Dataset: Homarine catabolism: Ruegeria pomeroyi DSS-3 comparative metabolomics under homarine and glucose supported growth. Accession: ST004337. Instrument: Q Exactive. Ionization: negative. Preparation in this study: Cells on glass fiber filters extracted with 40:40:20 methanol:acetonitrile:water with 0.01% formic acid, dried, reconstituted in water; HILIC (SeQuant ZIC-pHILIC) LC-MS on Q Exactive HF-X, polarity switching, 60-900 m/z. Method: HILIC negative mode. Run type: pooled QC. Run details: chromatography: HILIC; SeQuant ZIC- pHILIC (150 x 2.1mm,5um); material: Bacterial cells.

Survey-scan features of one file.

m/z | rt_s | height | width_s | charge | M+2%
116.9274 | 5 | 1.3e7 | 5 | - | -
83.0239 | 5 | 6.7e6 | 6 | - | -
68.0130 | 5 | 5.6e6 | 6 | - | -
109.0396 | 5 | 4.9e6 | 5 | - | -
98.0235 | 5 | 3.5e6 | 5 | 1 | -
80.9640 | 5 | 2.7e6 | 5 | - | -
86.0235 | 5 | 2.4e6 | 5 | - | -
101.0232 | 5 | 1.8e6 | 5 | - | -
95.0239 | 5 | 1.8e6 | 5 | - | -
82.0286 | 5 | 1.6e6 | 5 | - | -
125.0346 | 5 | 1.5e6 | 5 | - | -
75.0075 | 5 | 1.5e6 | 5 | - | -
96.0079 | 5 | 1.5e6 | 5 | - | -
99.0188 | 5 | 1.5e6 | 6 | - | -
107.0351 | 5 | 1.4e6 | 14 | - | -
111.0188 | 5 | 1.4e6 | 5 | - | -
74.0235 | 5 | 1.3e6 | 3 | - | -
108.0195 | 5 | 1.3e6 | 5 | - | -
72.9919 | 5 | 1.3e6 | 5 | - | -
97.0395 | 5 | 1.2e6 | 5 | - | -
69.0082 | 5 | 1.1e6 | 5 | - | -
113.0345 | 5 | 1.1e6 | 5 | - | -
110.0348 | 5 | 1.1e6 | 5 | - | -
94.9919 | 5 | 9.1e5 | 6 | - | -
72.0079 | 5 | 7.4e5 | 5 | - | -
128.0343 | 5 | 6.6e5 | 5 | - | -
87.0075 | 5 | 6.3e5 | 5 | - | -
110.0236 | 5 | 6.2e5 | 6 | - | -
112.9981 | 5 | 5.7e5 | 5 | - | -
99.9246 | 5 | 5.4e5 | 5 | - | -
111.0552 | 5 | 5.1e5 | 7 | - | -
88.0028 | 5 | 5.0e5 | 11 | - | -
129.0295 | 5 | 4.9e5 | 7 | - | -
112.0029 | 5 | 4.6e5 | 6 | - | -
87.0188 | 5 | 4.5e5 | 5 | - | -
127.0502 | 5 | 4.4e5 | 7 | - | -
100.0392 | 5 | 4.3e5 | 5 | - | -
112.0393 | 5 | 4.1e5 | 5 | - | -
73.0157 | 7 | 1.2e6 | 3 | - | -
283.2642 | 8 | 3.4e7 | 3 | 1 | -
255.2329 | 8 | 1.9e7 | 3 | 1 | -
85.9984 | 8 | 1.9e7 | 5 | - | -
61.9871 | 8 | 1.4e7 | 5 | - | -
96.9589 | 8 | 1.1e6 | 5 | - | -
132.0557 | 12 | 6.7e5 | 7 | - | -
61.9871 | 31 | 2.1e6 | 22 | - | -
80.9642 | 32 | 4.8e5 | 6 | - | -
98.9478 | 35 | 4.9e5 | 53 | - | -
61.9871 | 40 | 2.0e6 | 13 | - | -
61.9871 | 54 | 2.2e6 | 6 | - | -
61.9871 | 58 | 2.0e6 | 8 | - | -
75.0075 | 64 | 1.5e6 | 154 | - | -
61.9952 | 65 | 3.6e6 | 95 | - | -
61.9871 | 65 | 2.0e6 | 10 | - | -
98.9478 | 68 | 5.0e5 | 25 | - | -
109.0395 | 72 | 1.0e6 | 4 | - | -
91.0289 | 72 | 7.7e5 | 8 | - | -
65.0133 | 72 | 6.2e5 | 9 | - | -
92.0242 | 72 | 4.8e5 | 5 | - | -
145.0510 | 72 | 4.4e5 | 9 | 1 | -
82.0398 | 73 | 7.3e5 | 5 | - | -
121.0508 | 73 | 5.3e5 | 5 | - | -
298.9430 | 76 | 5.7e5 | 9 | - | -
106.0398 | 82 | 9.6e6 | 4 | 1 | -
107.0351 | 82 | 1.6e6 | 4 | - | -
132.0557 | 82 | 1.0e6 | 4 | 1 | -
91.0289 | 82 | 9.4e5 | 8 | - | -
120.0556 | 82 | 5.7e5 | 4 | - | -
130.0400 | 82 | 4.7e5 | 4 | - | -
76.9688 | 85 | 7.2e5 | 13 | - | -
223.0195 | 85 | 6.1e5 | 8 | 1 | -
157.1225 | 88 | 9.5e5 | 9 | 1 | -
109.0395 | 89 | 7.5e5 | 8 | 1 | -
143.1068 | 92 | 9.4e5 | 9 | 1 | -
61.9871 | 93 | 2.1e6 | 28 | - | -
129.0910 | 99 | 1.4e6 | 7 | 1 | -
61.9954 | 101 | 3.1e6 | 5 | - | -
61.9871 | 108 | 2.1e6 | 8 | - | -
116.9274 | 109 | 4.6e5 | 16 | - | -
115.0753 | 112 | 6.8e6 | 7 | 1 | -
149.0599 | 112 | 1.8e6 | 7 | 1 | -
61.9871 | 114 | 2.0e6 | 5 | - | -
82.0398 | 120 | 6.7e5 | 31 | - | -
65.0133 | 120 | 6.5e5 | 25 | - | -
92.0242 | 120 | 4.8e5 | 23 | - | -
81.0446 | 121 | 1.6e6 | 397 | - | -
149.0759 | 121 | 6.4e5 | 9 | 1 | -
98.9545 | 121 | 4.2e5 | 11 | - | -
61.9871 | 122 | 2.1e6 | 12 | - | -
98.9545 | 124 | 4.3e5 | 6 | - | -
167.0866 | 129 | 1.1e6 | 8 | 1 | -
91.0289 | 129 | 7.4e5 | 23 | - | -
101.0596 | 131 | 1.8e6 | 6 | 1 | -
98.9478 | 131 | 6.7e5 | 50 | - | -
91.0208 | 133 | 1.1e6 | 5 | - | -
121.0284 | 133 | 2.2e6 | 4 | - | -
209.0451 | 133 | 1.4e6 | 4 | 1 | -
178.0264 | 133 | 9.3e5 | 4 | 2 | -
357.0617 | 134 | 1.0e6 | 4 | 1 | -
188.0922 | 134 | 5.1e5 | 4 | - | -
109.0395 | 135 | 8.6e5 | 54 | - | -
121.0508 | 135 | 4.2e5 | 7 | - | -
233.0664 | 136 | 5.5e5 | 7 | 1 | -
87.0439 | 136 | 5.2e5 | 7 | - | -
116.9274 | 137 | 4.5e5 | 22 | - | -
124.9903 | 140 | 4.3e5 | 8 | - | -
124.9903 | 148 | 8.4e5 | 15 | - | -
166.0535 | 151 | 1.2e6 | 510 | - | -
116.9274 | 151 | 4.8e5 | 114 | - | -
96.9589 | 151 | 4.3e5 | 24 | - | -
61.9871 | 152 | 2.3e6 | 38 | - | -
80.9639 | 152 | 9.7e5 | 10 | - | -
156.0116 | 153 | 5.3e6 | 285 | 1 | 5
109.0395 | 154 | 9.4e5 | 18 | - | -
91.0289 | 154 | 7.4e5 | 29 | - | -
75.0075 | 163 | 1.2e6 | 7 | - | -
96.9762 | 163 | 4.6e5 | 62 | - | -
106.0399 | 175 | 6.6e6 | 27 | 1 | 1
83.0238 | 175 | 1.5e6 | 10 | 1 | -
107.0351 | 175 | 1.3e6 | 20 | 1 | -
109.0395 | 175 | 9.4e5 | 18 | 1 | -
91.0289 | 175 | 8.4e5 | 19 | - | -
132.0557 | 175 | 8.2e5 | 18 | - | -
92.0242 | 175 | 4.9e5 | 12 | - | -
145.0510 | 175 | 4.8e5 | 17 | - | -
120.0556 | 175 | 4.7e5 | 18 | - | -
105.0446 | 175 | 4.2e5 | 22 | - | -
61.9871 | 177 | 2.3e6 | 38 | - | -
75.0075 | 177 | 1.5e6 | 15 | - | -
96.9762 | 177 | 4.9e5 | 33 | - | -
95.9789 | 180 | 6.6e5 | 46 | - | -
82.0398 | 183 | 5.9e5 | 18 | - | -
65.0133 | 185 | 5.9e5 | 11 | - | -
129.0597 | 187 | 4.7e6 | 18 | - | -
109.0395 | 189 | 7.5e5 | 3 | - | -
96.9762 | 201 | 4.3e5 | 5 | - | -
75.0075 | 205 | 1.4e6 | 22 | - | -
109.0395 | 207 | 9.1e5 | 28 | - | -
186.0063 | 208 | 7.0e5 | 26 | - | -
98.9478 | 208 | 5.6e5 | 29 | - | -
83.0238 | 210 | 1.6e6 | 17 | 1 | -
91.0289 | 210 | 7.2e5 | 57 | - | -
82.0398 | 210 | 7.0e5 | 15 | - | -
96.9762 | 215 | 5.1e5 | 16 | - | -
95.9789 | 218 | 6.5e5 | 9 | - | -
82.9529 | 218 | 6.2e5 | 15 | - | -
61.9871 | 219 | 2.0e6 | 11 | - | -
96.9762 | 223 | 5.3e5 | 13 | - | -
61.9871 | 230 | 2.2e6 | 10 | - | -
207.0658 | 231 | 7.0e5 | 7 | 1 | -
154.9465 | 237 | 7.2e5 | 120 | - | -
61.9871 | 237 | 2.2e6 | 8 | - | -
96.9762 | 237 | 5.0e5 | 25 | - | -
95.9789 | 239 | 7.4e5 | 21 | - | -
132.0557 | 239 | 6.2e5 | 33 | - | -
172.9572 | 240 | 2.0e6 | 120 | - | -
95.9789 | 243 | 7.3e5 | 8 | - | -
132.0557 | 243 | 4.7e5 | 15 | - | -
98.9478 | 248 | 5.2e5 | 12 | - | -
103.0389 | 253 | 7.0e5 | 11 | - | -
109.0396 | 258 | 8.0e5 | 10 | 1 | -
65.0133 | 258 | 6.9e5 | 10 | - | -
91.0289 | 258 | 6.5e5 | 13 | - | -
82.0398 | 258 | 6.0e5 | 6 | - | -
92.0242 | 258 | 4.7e5 | 9 | - | -
96.9762 | 260 | 4.9e5 | 6 | - | -
62.9841 | 264 | 2.9e6 | 9 | - | -
61.9871 | 267 | 2.0e7 | 23 | - | -
96.9762 | 268 | 5.4e5 | 8 | - | -
62.9841 | 270 | 3.1e6 | 15 | - | -
235.9533 | 271 | 4.5e5 | 30 | - | -
179.0867 | 272 | 1.2e6 | 38 | - | -
75.0075 | 273 | 1.4e6 | 44 | - | -
134.0462 | 273 | 4.6e5 | 8 | - | -
83.0238 | 275 | 1.4e6 | 11 | 1 | -
95.9789 | 279 | 7.4e5 | 32 | - | -
95.9789 | 284 | 7.5e5 | 5 | - | -
96.9762 | 284 | 5.5e5 | 13 | - | -
95.9789 | 289 | 7.7e5 | 8 | - | -
134.0462 | 295 | 1.3e6 | 31 | - | -
103.0389 | 298 | 1.7e6 | 59 | 1 | 20
96.9762 | 298 | 4.9e5 | 11 | - | -
83.0238 | 299 | 1.2e6 | 19 | 1 | -
91.0289 | 299 | 8.6e5 | 13 | 1 | -
132.0557 | 299 | 7.3e5 | 14 | - | -
145.0510 | 299 | 4.7e5 | 15 | - | -
120.0556 | 299 | 4.5e5 | 20 | - | -
75.0075 | 302 | 1.4e6 | 19 | - | -
98.9478 | 302 | 5.3e5 | 27 | - | -
95.9789 | 303 | 8.3e5 | 32 | - | -
61.9871 | 309 | 2.2e6 | 35 | - | -
107.0351 | 312 | 1.0e6 | 5 | - | -
91.0289 | 312 | 8.2e5 | 4 | - | -
65.0133 | 312 | 7.2e5 | 6 | - | -
92.0242 | 312 | 6.1e5 | 5 | - | -
75.0075 | 317 | 1.4e6 | 62 | - | -
106.0399 | 318 | 6.6e6 | 10 | 1 | -
109.0395 | 318 | 1.1e6 | 10 | - | -
91.0289 | 318 | 7.6e5 | 11 | 1 | -
145.0510 | 318 | 4.4e5 | 15 | - | -
68.0130 | 318 | 4.2e5 | 9 | - | -
83.0238 | 320 | 1.8e6 | 16 | - | -
82.0398 | 320 | 8.5e5 | 9 | - | -
98.9478 | 324 | 5.2e5 | 45 | - | -
95.9789 | 327 | 7.9e5 | 12 | - | -
96.9762 | 331 | 5.3e5 | 41 | - | -
96.9762 | 345 | 5.4e5 | 16 | - | -
95.9789 | 351 | 7.9e5 | 16 | - | -
109.0395 | 357 | 7.2e5 | 19 | 1 | -
95.9789 | 361 | 7.9e5 | 20 | - | -
96.9762 | 362 | 5.3e5 | 8 | - | -
98.9478 | 365 | 4.5e5 | 17 | - | -
82.0398 | 366 | 5.4e5 | 22 | - | -
132.0556 | 376 | 6.6e5 | 13 | - | -
65.0132 | 376 | 5.4e5 | 5 | - | -
92.0241 | 377 | 4.4e5 | 6 | - | -
75.0075 | 380 | 1.2e6 | 49 | - | -
96.9762 | 380 | 5.5e5 | 6 | - | -
83.0238 | 386 | 1.7e6 | 7 | - | -
82.0398 | 386 | 6.1e5 | 6 | - | -
65.0133 | 386 | 5.5e5 | 8 | - | -
96.9762 | 390 | 4.9e5 | 7 | - | -
106.0398 | 394 | 9.3e6 | 8 | 1 | 2
107.0351 | 394 | 5.1e6 | 4 | 1 | -
132.0557 | 394 | 2.3e6 | 4 | 1 | -
109.0395 | 394 | 1.9e6 | 4 | - | -
121.0508 | 394 | 1.6e6 | 4 | - | -
145.0510 | 394 | 1.3e6 | 4 | - | -
133.0509 | 394 | 1.1e6 | 4 | - | -
91.0289 | 394 | 1.1e6 | 6 | - | -
120.0556 | 394 | 1.0e6 | 4 | - | -
118.0399 | 394 | 9.7e5 | 4 | - | -
134.0349 | 394 | 9.5e5 | 4 | - | -
82.0398 | 394 | 8.5e5 | 4 | - | -
163.0617 | 394 | 7.9e5 | 4 | - | -
131.0353 | 394 | 7.9e5 | 4 | - | -
148.0507 | 394 | 7.2e5 | 4 | - | -
171.0668 | 394 | 6.9e5 | 4 | - | -
175.0618 | 394 | 6.9e5 | 4 | - | -
147.0667 | 394 | 6.8e5 | 4 | - | -
66.0085 | 394 | 6.7e5 | 5 | - | -
157.0511 | 394 | 6.4e5 | 4 | - | -
159.0668 | 394 | 5.8e5 | 4 | - | -
130.0400 | 394 | 5.8e5 | 4 | - | -
136.0506 | 394 | 5.7e5 | 4 | - | -
92.0242 | 394 | 5.5e5 | 4 | - | -
122.0348 | 394 | 5.4e5 | 4 | - | -
150.0663 | 394 | 5.2e5 | 4 | - | -
98.9478 | 394 | 5.0e5 | 22 | - | -
162.0664 | 394 | 4.1e5 | 4 | - | -
95.9789 | 397 | 7.3e5 | 27 | - | -
96.9762 | 397 | 5.2e5 | 14 | - | -
106.0399 | 401 | 9.9e6 | 5 | 1 | 2
107.0351 | 401 | 5.0e6 | 4 | 1 | -
109.0395 | 401 | 2.4e6 | 4 | 1 | -
132.0557 | 401 | 2.3e6 | 4 | 1 | -
121.0508 | 401 | 1.8e6 | 4 | - | -
91.0289 | 401 | 1.4e6 | 4 | 1 | -
145.0510 | 401 | 1.4e6 | 4 | - | -
133.0509 | 401 | 1.2e6 | 4 | - | -
120.0556 | 401 | 1.1e6 | 4 | - | -
82.0398 | 401 | 1.1e6 | 4 | - | -
134.0349 | 401 | 1.1e6 | 4 | - | -
148.0507 | 401 | 9.5e5 | 4 | - | -
131.0353 | 401 | 8.9e5 | 4 | - | -
118.0399 | 401 | 8.9e5 | 4 | - | -
163.0617 | 401 | 8.8e5 | 4 | - | -
135.0666 | 401 | 7.3e5 | 4 | - | -
92.0242 | 401 | 7.3e5 | 5 | - | -
66.0085 | 401 | 7.0e5 | 4 | - | -
175.0617 | 401 | 6.9e5 | 4 | - | -
147.0666 | 401 | 6.9e5 | 4 | - | -
171.0668 | 401 | 6.5e5 | 4 | - | -
105.0446 | 401 | 6.2e5 | 4 | - | -
136.0506 | 401 | 6.2e5 | 4 | - | -
124.0505 | 401 | 6.1e5 | 4 | - | -
122.0348 | 401 | 6.1e5 | 4 | - | -
157.0511 | 401 | 5.9e5 | 4 | - | -
130.0400 | 401 | 5.9e5 | 4 | - | -
150.0664 | 401 | 5.6e5 | 4 | - | -
123.0553 | 401 | 5.5e5 | 4 | - | -
159.0668 | 401 | 5.4e5 | 4 | - | -
68.0130 | 401 | 4.7e5 | 5 | - | -
186.0778 | 401 | 4.1e5 | 4 | - | -
98.9478 | 407 | 4.1e5 | 25 | - | -
96.9762 | 408 | 4.8e5 | 19 | - | -
126.9970 | 415 | 5.7e5 | 9 | - | -
95.9789 | 421 | 6.2e5 | 8 | - | -
98.9478 | 423 | 4.4e5 | 9 | - | -
91.0289 | 425 | 5.3e5 | 24 | 1 | -
95.9789 | 430 | 5.5e5 | 7 | - | -
96.9762 | 430 | 4.1e5 | 6 | - | -
61.9871 | 434 | 3.0e6 | 105 | - | -
128.0342 | 436 | 1.4e6 | 12 | 1 | -
98.9478 | 436 | 4.3e5 | 76 | - | -
126.9970 | 439 | 2.1e6 | 17 | - | -
95.9789 | 442 | 6.6e5 | 10 | - | -
95.9789 | 446 | 9.0e5 | 24 | - | -
91.0289 | 447 | 5.9e5 | 22 | - | -
96.9762 | 448 | 6.0e5 | 16 | - | -
172.9571 | 449 | 3.8e6 | 56 | - | -
61.9871 | 449 | 2.3e6 | 7 | - | -
75.0075 | 449 | 1.3e6 | 43 | - | -
154.9464 | 449 | 1.3e6 | 63 | - | -
232.9243 | 449 | 6.9e5 | 16 | - | -
96.9762 | 452 | 5.8e5 | 5 | - | -
107.0351 | 463 | 4.3e6 | 4 | 1 | -
109.0395 | 463 | 2.0e6 | 7 | 1 | -
132.0556 | 463 | 1.8e6 | 7 | 1 | -
121.0508 | 463 | 1.8e6 | 4 | - | -
82.0398 | 463 | 1.4e6 | 4 | - | -
145.0510 | 463 | 1.1e6 | 7 | - | -
81.0446 | 463 | 1.1e6 | 97 | - | -
91.0289 | 463 | 9.9e5 | 12 | - | -
66.0085 | 463 | 9.9e5 | 6 | - | -
148.0506 | 463 | 7.5e5 | 4 | - | -
120.0556 | 463 | 6.9e5 | 7 | - | -
133.0509 | 463 | 6.7e5 | 4 | - | -
163.0617 | 463 | 6.2e5 | 4 | - | -
136.0506 | 463 | 5.9e5 | 7 | - | -
134.0349 | 463 | 5.6e5 | 7 | - | -
118.0399 | 463 | 5.3e5 | 7 | - | -
175.0617 | 463 | 5.3e5 | 4 | - | -
150.0663 | 463 | 5.2e5 | 7 | - | -
131.0353 | 463 | 5.1e5 | 8 | - | -
122.0348 | 463 | 5.0e5 | 4 | - | -
157.0511 | 463 | 4.6e5 | 7 | - | -
147.0666 | 463 | 4.4e5 | 4 | - | -
135.0666 | 463 | 4.3e5 | 6 | - | -
171.0668 | 463 | 4.3e5 | 12 | - | -
106.0398 | 467 | 5.4e6 | 16 | 1 | -
83.0238 | 467 | 1.8e6 | 16 | 1 | -
65.0132 | 467 | 5.4e5 | 5 | - | -
92.0242 | 467 | 4.7e5 | 7 | - | -
82.0286 | 467 | 4.4e5 | 15 | - | -
80.9156 | 472 | 2.0e7 | 31 | - | -
78.9176 | 472 | 1.7e7 | 31 | - | -
252.8840 | 472 | 2.2e6 | 38 | - | -
142.9162 | 472 | 1.8e6 | 31 | - | -
140.9183 | 472 | 1.6e6 | 32 | - | -
75.0075 | 472 | 1.1e6 | 7 | - | -
107.0351 | 476 | 8.8e5 | 6 | - | -
96.9762 | 476 | 6.2e5 | 12 | - | -
75.0075 | 478 | 1.2e6 | 6 | - | -
254.8819 | 480 | 2.3e6 | 41 | - | -
80.9639 | 480 | 5.4e5 | 92 | - | -
303.6811 | 480 | 4.6e5 | 43 | - | -
106.0399 | 482 | 4.7e6 | 4 | - | -
83.0238 | 482 | 1.7e6 | 4 | - | -
95.9789 | 482 | 8.7e5 | 12 | - | -
65.0132 | 482 | 5.3e5 | 4 | - | -
68.0130 | 482 | 4.5e5 | 10 | - | -
82.0286 | 482 | 4.2e5 | 4 | - | -
92.0242 | 482 | 4.1e5 | 4 | - | -
96.9762 | 483 | 6.2e5 | 11 | - | -
75.0075 | 484 | 1.1e6 | 8 | - | -
106.0399 | 487 | 8.0e6 | 4 | 1 | -
107.0351 | 487 | 3.6e6 | 4 | - | -
132.0557 | 487 | 2.7e6 | 4 | - | -
109.0395 | 487 | 1.2e6 | 4 | - | -
133.0509 | 487 | 1.2e6 | 4 | - | -
118.0399 | 487 | 1.2e6 | 4 | - | -
171.0669 | 487 | 1.2e6 | 4 | - | -
145.0510 | 487 | 1.1e6 | 4 | - | -
91.0289 | 487 | 1.1e6 | 4 | - | -
121.0509 | 487 | 1.1e6 | 4 | - | -
157.0511 | 487 | 1.0e6 | 4 | - | -
120.0556 | 487 | 1.0e6 | 4 | - | -
131.0353 | 487 | 1.0e6 | 4 | - | -
130.0400 | 487 | 9.6e5 | 4 | - | -
147.0667 | 487 | 8.7e5 | 6 | - | -
134.0349 | 487 | 7.7e5 | 4 | - | -
105.0446 | 487 | 7.6e5 | 4 | - | -
148.0507 | 487 | 7.0e5 | 4 | - | -
159.0668 | 487 | 6.5e5 | 4 | - | -
175.0618 | 487 | 5.6e5 | 4 | - | -
163.0617 | 487 | 4.9e5 | 5 | - | -
172.0620 | 487 | 4.9e5 | 6 | - | -
186.0778 | 487 | 4.9e5 | 4 | - | -
146.0714 | 487 | 4.5e5 | 5 | - | -
122.0349 | 487 | 4.1e5 | 5 | - | -
75.0075 | 489 | 9.6e5 | 9 | - | -
95.9789 | 492 | 8.6e5 | 6 | - | -
96.9762 | 494 | 6.2e5 | 10 | - | -
332.8593 | 495 | 9.1e5 | 18 | 1 | 12
330.8615 | 495 | 8.0e5 | 18 | 1 | -
75.0075 | 499 | 9.2e5 | 17 | - | -
154.9465 | 501 | 7.2e5 | 17 | - | -
96.9762 | 501 | 5.6e5 | 8 | - | -
145.0510 | 502 | 4.6e5 | 9 | - | -
172.9572 | 503 | 1.8e6 | 17 | - | -
95.9789 | 506 | 8.6e5 | 14 | - | -
106.0399 | 508 | 4.1e6 | 8 | 1 | 2
107.0351 | 508 | 2.3e6 | 4 | 1 | -
61.9871 | 508 | 2.0e6 | 117 | - | -
109.0395 | 508 | 1.1e6 | 6 | 1 | -
132.0557 | 508 | 1.1e6 | 6 | 1 | -
83.0238 | 508 | 1.1e6 | 14 | - | -
121.0508 | 508 | 1.0e6 | 4 | - | -
66.0085 | 508 | 8.9e5 | 5 | - | -
